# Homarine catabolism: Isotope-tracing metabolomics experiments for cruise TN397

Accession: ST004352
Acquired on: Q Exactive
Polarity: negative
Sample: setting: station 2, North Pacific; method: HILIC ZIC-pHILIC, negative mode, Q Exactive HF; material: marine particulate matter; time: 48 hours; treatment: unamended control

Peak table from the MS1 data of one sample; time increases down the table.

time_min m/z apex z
21.93 145.051 2.5e5 -
21.93 134.035 2.2e5 -
21.93 65.997 1.7e5 -
21.93 107.024 1.7e5 -
21.93 108.019 1.6e5 -
21.93 121.051 1.6e5 -
21.93 76.987 1.5e5 -
21.93 125.035 1.4e5 -
21.93 131.035 1.4e5 -
21.93 121.040 1.1e5 -
21.93 69.008 1.1e5 -
21.93 84.019 1.1e5 -
21.93 107.043 1.1e5 -
21.93 150.066 1.0e5 -
21.93 175.062 1.0e5 -
21.93 159.067 9.9e4 -
21.93 138.066 9.3e4 -
21.93 149.046 9.2e4 -
21.93 171.067 8.5e4 -
21.93 67.029 8.0e4 -
21.93 139.050 6.4e4 -
21.93 119.024 6.0e4 -
21.93 72.992 4.5e4 -
21.95 61.009 9.6e4 -
22.00 61.018 3.9e5 -
22.00 213.074 1.1e5 -
22.00 211.912 5.5e4 -
22.07 214.081 8.8e4 -
22.09 91.021 3.2e5 -
22.14 61.001 4.2e5 -
22.15 61.115 2.0e5 -
22.18 61.002 1.9e5 -
22.18 61.027 7.7e4 -
22.18 82.960 4.4e4 -
22.20 61.998 8.5e4 -
22.23 132.983 5.5e5 -
22.23 61.017 4.0e5 -
22.26 61.009 9.9e4 -
22.28 145.051 1.9e5 -
22.28 90.009 9.1e4 -
22.28 147.067 5.6e4 -
22.28 116.024 5.2e4 -
22.28 98.035 4.4e4 -
22.29 80.916 7.8e4 -
22.29 152.046 4.5e4 -
22.31 61.027 8.7e4 -
22.32 69.008 6.1e4 -
22.32 67.029 5.0e4 -
22.34 61.004 5.9e4 -
22.35 214.081 7.8e4 -
22.45 61.009 9.3e4 -
22.46 98.966 4.6e5 -
22.46 61.001 3.2e5 -
22.53 72.992 4.4e4 -
22.54 159.067 8.2e4 -
22.54 143.071 5.4e4 -
22.60 125.035 1.1e5 -
22.62 136.051 2.5e5 -
22.62 122.035 2.2e5 -
22.62 134.035 1.5e5 -
22.62 99.019 1.5e5 -
22.62 121.040 1.0e5 -
22.62 177.078 7.5e4 -
22.62 116.024 6.0e4 -
22.62 67.029 5.0e4 -
22.62 84.027 4.6e4 -
22.62 160.051 4.6e4 -
22.64 61.009 9.9e4 -
22.67 61.027 7.5e4 -
22.67 263.912 4.7e4 -
22.71 61.017 3.8e5 -
22.71 211.912 4.7e4 -
22.74 61.009 1.1e5 -
22.74 78.918 8.1e4 -
22.78 61.036 8.5e4 -
22.81 99.019 1.5e5 -
22.87 61.037 5.3e4 -
22.95 122.035 1.8e5 -
22.95 111.019 1.2e5 -
22.98 61.017 5.4e5 -
23.01 80.964 5.5e5 -
23.06 61.005 5.6e4 -
23.07 61.017 3.4e5 -
23.10 166.952 5.2e4 -
23.12 61.001 2.6e5 -
23.16 133.984 2.4e5 -
23.16 61.027 7.4e4 -
23.18 151.039 4.7e4 -
23.20 61.009 9.2e4 -
23.24 122.035 3.6e5 -
23.24 222.930 8.9e4 -
23.30 61.009 1.0e5 -
23.30 263.912 5.0e4 -
23.30 115.050 5.0e4 -
23.32 177.041 5.2e4 -
23.33 107.024 3.8e5 -
23.33 90.009 1.3e5 -
23.37 107.049 4.9e4 -
23.37 250.922 4.5e4 -
23.38 134.981 2.8e5 -
23.40 116.928 2.3e5 -
23.44 95.060 4.6e4 -
23.46 138.030 1.2e5 -
23.47 214.079 6.0e4 -
23.47 141.066 4.7e4 -
23.50 116.928 2.8e5 -
23.52 61.037 6.2e4 -
23.52 216.089 4.6e4 -
23.54 116.034 5.9e4 -
23.57 61.027 7.6e4 -
23.58 214.081 8.0e4 -
23.61 138.030 1.9e5 -
23.61 107.043 1.8e5 -
23.61 94.040 6.8e4 -
23.61 61.043 5.0e4 -
23.61 168.077 4.6e4 -
23.64 97.040 5.3e5 -
23.64 61.002 1.6e5 -
23.64 162.078 5.6e4 -
23.66 61.017 3.3e5 -
23.67 105.045 3.8e5 -
23.67 87.008 2.5e5 -
23.67 68.024 5.7e4 -
23.67 119.061 4.6e4 -
23.69 96.976 5.7e4 -
23.69 93.019 5.7e4 -
23.71 96.044 5.3e4 -
23.71 198.078 4.7e4 -
23.71 115.029 4.4e4 -
23.72 146.054 4.6e4 -
23.75 61.009 1.2e5 -
23.75 157.011 4.9e4 -
23.77 61.001 5.3e5 -
23.77 61.998 9.8e4 -
23.77 248.966 5.2e4 -
23.78 94.992 3.0e5 -
23.80 117.045 5.4e4 -
23.82 173.083 6.2e4 -
23.82 84.044 5.7e4 -
23.82 84.021 4.4e4 -
23.83 153.066 5.6e4 -
23.83 165.030 5.1e4 -
23.83 93.020 4.5e4 -
23.85 127.014 1.0e5 -
23.85 61.027 8.7e4 -
23.85 98.043 5.6e4 -
23.85 61.043 5.6e4 -
23.85 184.062 4.5e4 -
23.86 214.081 7.7e4 -
23.88 96.959 2.8e5 -
23.88 83.032 6.8e4 -
23.88 112.985 4.7e4 -
23.89 110.024 1.9e5 -
23.89 61.009 1.5e5 -
23.89 181.073 5.8e4 -
23.89 174.941 5.3e4 -
23.91 129.091 1.7e5 -
23.93 96.008 4.9e5 -
23.93 61.017 2.9e5 -
23.94 121.040 5.0e5 -
23.94 207.953 5.8e4 -
23.94 119.061 4.8e4 -
23.96 105.045 5.7e5 -
23.96 93.008 5.0e5 -
23.96 133.051 2.4e5 -
23.96 199.062 4.5e4 -
23.97 61.017 5.4e5 -
23.97 61.996 5.1e5 -
23.97 61.002 2.1e5 -
23.99 81.045 5.7e5 -
23.99 124.051 5.6e5 -
23.99 114.019 4.5e5 -
23.99 127.050 3.0e5 -
23.99 135.030 1.4e5 -
23.99 117.020 1.0e5 -
23.99 138.038 7.2e4 -
23.99 176.057 6.8e4 -
23.99 96.044 6.3e4 -
23.99 115.029 5.9e4 -
23.99 207.088 5.8e4 -
23.99 151.025 5.1e4 -
23.99 84.021 4.7e4 -
23.99 219.089 4.5e4 -
24.00 61.037 8.3e4 -
24.00 189.041 7.1e4 -
24.02 94.992 2.8e5 -
24.03 80.013 5.6e4 -
24.03 226.871 4.8e4 -
24.05 89.023 1.9e5 -
24.05 136.014 7.0e4 -
24.05 228.089 4.9e4 -
24.05 169.061 4.7e4 -
24.06 77.013 5.6e4 -
24.08 186.078 5.7e4 -
24.08 244.084 5.1e4 -
24.08 172.051 4.6e4 -
24.09 90.009 2.9e5 -
24.09 122.043 5.3e4 -
24.09 184.062 4.9e4 -
24.11 146.054 6.6e4 -
